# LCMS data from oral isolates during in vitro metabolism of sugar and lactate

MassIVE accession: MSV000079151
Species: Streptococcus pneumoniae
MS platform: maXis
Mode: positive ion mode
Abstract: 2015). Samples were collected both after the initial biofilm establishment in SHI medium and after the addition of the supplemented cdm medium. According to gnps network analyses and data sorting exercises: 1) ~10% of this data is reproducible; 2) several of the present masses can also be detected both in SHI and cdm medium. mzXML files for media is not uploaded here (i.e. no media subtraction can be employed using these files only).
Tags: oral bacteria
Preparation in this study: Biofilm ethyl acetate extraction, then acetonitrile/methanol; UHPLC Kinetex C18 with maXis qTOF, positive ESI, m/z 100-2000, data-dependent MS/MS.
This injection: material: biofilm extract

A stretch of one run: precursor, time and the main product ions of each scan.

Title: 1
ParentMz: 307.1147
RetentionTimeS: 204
Product m/z & Intensity \\
129.101 & 15 \\
173.015 & 12 \\
183.116 & 12 \\
208.058 & 14 \\
255.044 & 12 \\
258.008 & 11 \\
262.961 & 15 \\
265.018 & 12 \\
275.057 & 13 \\
280.880 & 14 \\
284.984 & 11 \\
297.016 & 13 \\
297.067 & 12 \\
307.114 & 100 \\

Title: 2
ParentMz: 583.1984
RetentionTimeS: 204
Product m/z & Intensity \\
127.042 & 12 \\
200.986 & 11 \\
250.113 & 11 \\
349.950 & 11 \\
371.037 & 12 \\
421.981 & 11 \\
436.653 & 12 \\
439.656 & 11 \\
464.260 & 15 \\
481.255 & 12 \\
482.270 & 18 \\
483.280 & 11 \\
558.011 & 12 \\
583.196 & 100 \\

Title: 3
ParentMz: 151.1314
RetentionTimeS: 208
Product m/z & Intensity \\
83.996 & 8 \\
95.088 & 13 \\
110.012 & 11 \\
118.066 & 8 \\
118.987 & 10 \\
122.098 & 8 \\
124.019 & 8 \\
132.003 & 21 \\
134.097 & 48 \\
134.941 & 8 \\
135.104 & 100 \\
136.108 & 39 \\
146.991 & 9 \\
151.131 & 28 \\

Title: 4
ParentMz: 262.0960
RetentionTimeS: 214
Product m/z & Intensity \\
99.027 & 6 \\
128.979 & 6 \\
139.058 & 7 \\
152.031 & 6 \\
171.096 & 7 \\
193.003 & 6 \\
199.168 & 7 \\
205.007 & 7 \\
208.170 & 8 \\
216.063 & 6 \\
217.075 & 33 \\
219.094 & 30 \\
223.983 & 7 \\
262.097 & 100 \\

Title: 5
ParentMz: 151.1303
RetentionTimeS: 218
Product m/z & Intensity \\
106.066 & 5 \\
107.072 & 6 \\
109.077 & 7 \\
115.054 & 6 \\
116.925 & 6 \\
116.989 & 5 \\
119.021 & 8 \\
121.082 & 6 \\
134.096 & 36 \\
135.104 & 100 \\
135.992 & 7 \\
136.108 & 8 \\
137.105 & 6 \\
151.132 & 23 \\

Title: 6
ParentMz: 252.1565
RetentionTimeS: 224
Product m/z & Intensity \\
127.998 & 6 \\
151.974 & 5 \\
161.044 & 5 \\
162.033 & 7 \\
162.056 & 5 \\
163.058 & 8 \\
174.121 & 5 \\
193.034 & 7 \\
198.932 & 7 \\
209.044 & 5 \\
230.082 & 5 \\
232.950 & 6 \\
237.108 & 6 \\
252.156 & 100 \\

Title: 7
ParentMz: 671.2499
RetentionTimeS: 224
Product m/z & Intensity \\
205.041 & 11 \\
252.155 & 12 \\
279.022 & 13 \\
281.077 & 10 \\
355.177 & 12 \\
365.134 & 10 \\
372.030 & 10 \\
390.086 & 11 \\
414.967 & 10 \\
424.109 & 11 \\
551.294 & 16 \\
570.311 & 13 \\
669.404 & 14 \\
671.250 & 100 \\

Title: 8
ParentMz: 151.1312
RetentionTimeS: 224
Product m/z & Intensity \\
97.064 & 6 \\
106.006 & 6 \\
107.072 & 9 \\
110.977 & 7 \\
120.042 & 7 \\
120.082 & 18 \\
128.992 & 8 \\
132.003 & 15 \\
132.044 & 8 \\
134.096 & 43 \\
135.104 & 100 \\
136.108 & 11 \\
138.092 & 7 \\
151.131 & 37 \\

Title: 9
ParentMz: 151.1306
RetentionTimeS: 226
Product m/z & Intensity \\
105.031 & 8 \\
114.023 & 9 \\
114.943 & 8 \\
120.040 & 7 \\
120.077 & 8 \\
121.078 & 10 \\
122.092 & 9 \\
132.005 & 10 \\
134.096 & 45 \\
134.941 & 7 \\
135.104 & 100 \\
136.107 & 20 \\
146.991 & 8 \\
151.131 & 11 \\

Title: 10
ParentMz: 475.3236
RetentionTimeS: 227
Product m/z & Intensity \\
183.982 & 11 \\
184.882 & 11 \\
202.040 & 11 \\
266.903 & 11 \\
283.880 & 12 \\
318.957 & 11 \\
348.987 & 11 \\
367.179 & 13 \\
412.922 & 12 \\
413.262 & 10 \\
419.023 & 13 \\
459.049 & 13 \\
468.947 & 11 \\
475.323 & 100 \\

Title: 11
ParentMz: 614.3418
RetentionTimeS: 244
Product m/z & Intensity \\
116.070 & 15 \\
196.057 & 20 \\
201.161 & 17 \\
241.121 & 18 \\
299.194 & 18 \\
328.885 & 17 \\
345.997 & 15 \\
348.935 & 15 \\
361.931 & 15 \\
387.148 & 18 \\
412.299 & 16 \\
517.770 & 15 \\
597.981 & 16 \\
614.341 & 100 \\

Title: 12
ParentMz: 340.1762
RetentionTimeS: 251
Product m/z & Intensity \\
119.082 & 12 \\
122.067 & 10 \\
152.940 & 13 \\
174.045 & 13 \\
188.102 & 11 \\
193.092 & 10 \\
197.934 & 11 \\
255.995 & 10 \\
295.153 & 10 \\
311.052 & 11 \\
329.192 & 11 \\
331.220 & 14 \\
338.275 & 13 \\
340.176 & 100 \\

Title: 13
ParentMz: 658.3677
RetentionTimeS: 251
Product m/z & Intensity \\
135.003 & 39 \\
233.132 & 44 \\
339.065 & 48 \\
341.186 & 37 \\
345.098 & 38 \\
346.993 & 42 \\
393.300 & 34 \\
440.153 & 41 \\
449.986 & 33 \\
455.992 & 33 \\
457.979 & 34 \\
534.270 & 39 \\
640.980 & 39 \\
658.367 & 100 \\

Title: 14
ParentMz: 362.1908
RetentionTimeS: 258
Product m/z & Intensity \\
128.088 & 7 \\
144.079 & 8 \\
162.976 & 9 \\
163.075 & 16 \\
166.090 & 9 \\
188.106 & 20 \\
197.086 & 7 \\
210.119 & 8 \\
249.125 & 8 \\
254.980 & 7 \\
351.191 & 16 \\
359.679 & 13 \\
360.184 & 9 \\
362.190 & 100 \\

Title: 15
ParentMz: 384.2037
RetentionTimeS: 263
Product m/z & Intensity \\
152.075 & 8 \\
166.091 & 8 \\
177.109 & 9 \\
188.119 & 9 \\
210.116 & 8 \\
221.139 & 8 \\
223.081 & 8 \\
232.127 & 23 \\
311.224 & 8 \\
317.980 & 8 \\
329.689 & 9 \\
331.215 & 20 \\
347.168 & 8 \\
384.205 & 100 \\

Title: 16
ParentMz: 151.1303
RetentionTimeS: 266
Product m/z & Intensity \\
106.063 & 6 \\
110.007 & 6 \\
110.976 & 6 \\
120.081 & 7 \\
121.083 & 8 \\
130.016 & 4 \\
134.096 & 46 \\
135.103 & 100 \\
136.107 & 17 \\
137.107 & 4 \\
146.996 & 7 \\
149.020 & 8 \\
149.110 & 6 \\
151.132 & 49 \\

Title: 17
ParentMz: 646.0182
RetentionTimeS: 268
Product m/z & Intensity \\
107.972 & 4 \\
166.088 & 4 \\
208.070 & 4 \\
300.932 & 4 \\
310.154 & 4 \\
402.024 & 4 \\
441.955 & 4 \\
443.072 & 4 \\
446.863 & 4 \\
467.169 & 4 \\
513.558 & 4 \\
534.781 & 4 \\
644.011 & 100 \\
646.016 & 12 \\

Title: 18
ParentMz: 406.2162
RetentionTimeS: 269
Product m/z & Intensity \\
133.083 & 12 \\
144.074 & 12 \\
164.079 & 12 \\
188.098 & 13 \\
247.107 & 12 \\
320.173 & 13 \\
321.118 & 12 \\
339.960 & 12 \\
363.740 & 14 \\
395.225 & 20 \\
395.729 & 24 \\
403.711 & 13 \\
404.215 & 26 \\
406.216 & 100 \\

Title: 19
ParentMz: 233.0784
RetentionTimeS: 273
Product m/z & Intensity \\
101.948 & 10 \\
105.070 & 10 \\
124.061 & 9 \\
129.060 & 13 \\
134.112 & 11 \\
152.903 & 13 \\
154.958 & 11 \\
156.055 & 9 \\
175.108 & 9 \\
179.144 & 8 \\
198.915 & 9 \\
201.116 & 9 \\
207.064 & 11 \\
233.076 & 100 \\

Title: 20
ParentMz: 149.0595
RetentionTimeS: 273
Product m/z & Intensity \\
104.010 & 5 \\
106.003 & 5 \\
107.043 & 5 \\
107.074 & 4 \\
117.054 & 4 \\
120.084 & 8 \\
121.086 & 5 \\
124.010 & 4 \\
132.001 & 5 \\
134.097 & 27 \\
135.104 & 100 \\
135.993 & 4 \\
136.106 & 5 \\
137.048 & 3 \\

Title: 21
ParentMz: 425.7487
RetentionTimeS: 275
Product m/z & Intensity \\
133.086 & 22 \\
166.091 & 37 \\
178.112 & 20 \\
188.102 & 52 \\
206.060 & 16 \\
210.116 & 38 \\
232.130 & 38 \\
263.123 & 16 \\
296.197 & 16 \\
332.227 & 17 \\
334.998 & 17 \\
406.242 & 17 \\
417.237 & 100 \\
417.735 & 47 \\

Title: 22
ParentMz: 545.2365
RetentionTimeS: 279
Product m/z & Intensity \\
292.982 & 12 \\
395.067 & 12 \\
413.104 & 11 \\
482.171 & 10 \\
485.244 & 14 \\
485.752 & 12 \\
494.270 & 100 \\
494.765 & 28 \\
495.265 & 28 \\
531.541 & 11 \\
542.240 & 19 \\
542.729 & 13 \\
543.228 & 12 \\
545.235 & 68 \\

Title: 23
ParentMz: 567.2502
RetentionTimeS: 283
Product m/z & Intensity \\
304.134 & 13 \\
338.274 & 15 \\
393.269 & 14 \\
470.047 & 13 \\
472.968 & 14 \\
476.094 & 13 \\
486.459 & 13 \\
515.309 & 16 \\
516.280 & 100 \\
516.785 & 70 \\
517.286 & 35 \\
517.790 & 21 \\
564.731 & 23 \\
567.252 & 60 \\

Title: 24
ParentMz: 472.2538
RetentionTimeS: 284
Product m/z & Intensity \\
133.088 & 9 \\
144.077 & 7 \\
166.089 & 14 \\
188.105 & 9 \\
253.093 & 8 \\
276.153 & 10 \\
298.166 & 7 \\
300.149 & 7 \\
350.040 & 8 \\
441.511 & 8 \\
461.267 & 12 \\
461.759 & 11 \\
470.300 & 10 \\
472.255 & 100 \\

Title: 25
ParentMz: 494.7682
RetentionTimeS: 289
Product m/z & Intensity \\
210.114 & 14 \\
213.025 & 15 \\
220.024 & 14 \\
232.129 & 15 \\
276.161 & 14 \\
298.165 & 17 \\
305.148 & 15 \\
438.973 & 14 \\
477.189 & 14 \\
483.278 & 19 \\
483.776 & 14 \\
491.796 & 22 \\
492.293 & 20 \\
494.769 & 100 \\

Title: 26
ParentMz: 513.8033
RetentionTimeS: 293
Product m/z & Intensity \\
133.083 & 59 \\
177.109 & 69 \\
210.119 & 34 \\
240.121 & 26 \\
243.143 & 43 \\
331.166 & 42 \\
375.151 & 47 \\
494.298 & 40 \\
502.814 & 70 \\
505.284 & 100 \\
505.788 & 80 \\
506.286 & 29 \\
511.330 & 36 \\
513.802 & 90 \\

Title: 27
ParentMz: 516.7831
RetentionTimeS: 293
Product m/z & Intensity \\
111.077 & 23 \\
133.085 & 37 \\
144.082 & 23 \\
282.073 & 33 \\
298.671 & 28 \\
375.149 & 48 \\
465.695 & 27 \\
502.282 & 26 \\
505.289 & 36 \\
505.791 & 65 \\
506.288 & 29 \\
513.805 & 29 \\
514.304 & 48 \\
516.782 & 100 \\

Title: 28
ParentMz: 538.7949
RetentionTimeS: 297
Product m/z & Intensity \\
166.088 & 16 \\
177.107 & 17 \\
180.979 & 16 \\
210.093 & 16 \\
254.145 & 16 \\
432.111 & 23 \\
462.278 & 18 \\
487.122 & 18 \\
487.210 & 18 \\
527.811 & 24 \\
535.815 & 39 \\
536.317 & 34 \\
536.846 & 17 \\
538.800 & 100 \\

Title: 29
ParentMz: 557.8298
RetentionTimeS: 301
Product m/z & Intensity \\
140.142 & 40 \\
144.077 & 41 \\
241.921 & 48 \\
254.147 & 66 \\
388.898 & 63 \\
405.904 & 46 \\
406.909 & 45 \\
430.149 & 50 \\
546.846 & 44 \\
547.333 & 48 \\
549.315 & 55 \\
555.354 & 46 \\
555.860 & 75 \\
557.826 & 100 \\

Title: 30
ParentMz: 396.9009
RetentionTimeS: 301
Product m/z & Intensity \\
128.984 & 11 \\
167.997 & 11 \\
183.985 & 17 \\
228.906 & 12 \\
229.918 & 14 \\
231.910 & 22 \\
243.026 & 18 \\
247.927 & 100 \\
248.924 & 12 \\
249.922 & 25 \\
257.919 & 44 \\
258.928 & 12 \\
259.920 & 17 \\
396.903 & 77 \\
